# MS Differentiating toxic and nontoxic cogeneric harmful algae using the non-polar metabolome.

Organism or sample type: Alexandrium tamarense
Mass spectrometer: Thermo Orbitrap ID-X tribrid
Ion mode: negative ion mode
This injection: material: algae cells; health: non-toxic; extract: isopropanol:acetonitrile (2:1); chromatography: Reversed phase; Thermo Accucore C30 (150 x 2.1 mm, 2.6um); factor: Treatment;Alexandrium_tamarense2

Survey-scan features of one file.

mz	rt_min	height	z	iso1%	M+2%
1148.810	7.16	1.6e5	1	75	22
983.743	7.16	1.1e5	-	-	-
1565.931	7.18	4.0e5	1	110	48
981.741	7.19	1.7e5	1	64	-
1042.806	7.20	1.0e5	1	60	-
1108.853	7.23	2.6e5	1	81	28
1041.720	7.23	1.4e5	1	65	-
158.975	7.24	2.5e5	-	-	-
922.402	7.24	2.5e5	1	65	-
1465.900	7.24	1.5e5	1	115	59
1051.795	7.24	1.3e5	1	54	-
180.973	7.25	1.2e5	-	-	-
928.762	7.25	1.6e5	1	52	-
1624.151	7.27	2.6e5	1	114	64
780.673	7.27	1.2e5	1	67	-
1056.822	7.28	1.9e5	1	88	27
1091.845	7.28	1.0e5	1	76	-
1082.838	7.29	3.6e5	1	71	26
1113.783	7.29	2.5e5	1	72	28
978.777	7.29	1.7e5	1	97	-
1139.799	7.32	1.2e5	1	75	-
1062.820	7.35	1.2e5	1	69	-
1371.055	7.35	1.1e5	1	86	-
878.746	7.36	2.3e5	1	48	-
797.630	7.36	1.2e5	1	57	-
1096.854	7.37	2.5e5	1	79	26
248.961	7.38	3.5e5	-	-	-
316.948	7.38	1.0e5	-	-	-
1011.773	7.39	1.9e5	1	79	27
859.667	7.39	1.3e5	1	61	-
873.683	7.40	1.7e5	1	63	-
1523.054	7.40	1.4e5	1	94	41
231.932	7.45	1.4e5	-	-	-
1569.980	7.45	1.2e5	1	68	47
1108.854	7.46	2.0e5	1	78	29
1411.960	7.49	3.0e5	1	96	47
1588.086	7.49	1.7e5	1	100	66
1453.931	7.50	1.9e5	1	98	51
904.762	7.51	1.5e5	1	70	-
1635.166	7.51	1.1e5	1	113	47
930.777	7.51	1.1e5	1	48	-
880.741	7.52	4.4e5	1	71	22
1488.054	7.54	2.0e5	1	108	60
943.704	7.55	1.2e5	1	49	-
1514.069	7.56	2.2e5	1	91	46
1477.145	7.62	2.1e5	1	108	46
1564.085	7.62	1.2e5	1	94	45
906.777	7.64	2.0e5	1	60	-
1502.069	7.64	1.6e5	-	-	-
1435.993	7.65	2.1e5	1	97	52
1540.085	7.67	1.9e5	1	99	51
1503.073	7.67	1.7e5	1	59	17
1019.845	7.70	3.4e5	1	78	33
1616.116	7.70	2.2e5	1	108	61
1481.963	7.70	1.2e5	1	108	38
1590.101	7.70	1.1e5	1	102	57
1439.991	7.71	2.4e5	1	103	46
945.720	7.73	1.1e5	1	57	-
995.735	7.76	2.3e5	1	77	24
1490.070	7.77	1.2e5	1	88	52
844.595	7.78	1.9e5	1	66	-
1542.100	7.81	1.5e5	1	81	50
1595.008	7.81	1.1e5	1	116	68
593.082	7.84	1.2e5	-	-	-
1530.101	7.91	1.7e5	1	103	59
921.719	7.92	1.1e5	1	86	-
1519.192	7.94	1.1e5	1	83	41
747.609	7.95	2.4e5	1	52	-
844.595	8.01	1.2e5	1	40	-
1644.170	8.04	1.9e5	1	112	59
1544.116	8.06	1.7e5	1	103	57
844.595	8.11	1.7e5	-	-	-
174.956	8.19	1.1e5	-	-	-
384.935	8.20	1.3e5	-	-	-
949.751	8.27	1.7e5	1	89	30
257.052	8.29	2.7e5	-	-	-
479.091	8.29	1.6e5	-	-	-
419.032	8.29	1.2e5	-	-	-
405.071	8.30	1.3e5	-	-	-
437.043	8.30	1.0e5	-	-	-
1333.068	8.35	1.6e5	1	82	45
1359.084	8.37	1.5e5	1	88	41
1345.068	8.37	1.1e5	1	81	-
452.923	8.39	2.1e5	-	-	-
520.911	8.40	1.2e5	-	-	-
1373.099	8.45	1.5e5	1	67	29
1011.749	8.52	1.0e5	1	56	-
351.008	8.52	1.0e5	-	-	-
433.012	8.55	1.1e5	-	-	-
520.911	8.59	1.1e5	-	-	-
452.923	8.81	3.2e5	-	-	-
520.911	8.82	1.9e5	-	-	-
300.992	8.82	1.1e5	-	-	-
1566.967	8.82	1.1e5	-	-	-
218.989	8.84	1.0e5	-	-	-
569.022	8.86	1.2e5	-	-	-
479.091	8.88	1.3e5	-	-	-
257.052	8.89	1.5e5	-	-	-
180.973	8.90	3.5e5	-	-	-
397.889	8.91	1.0e5	-	-	-
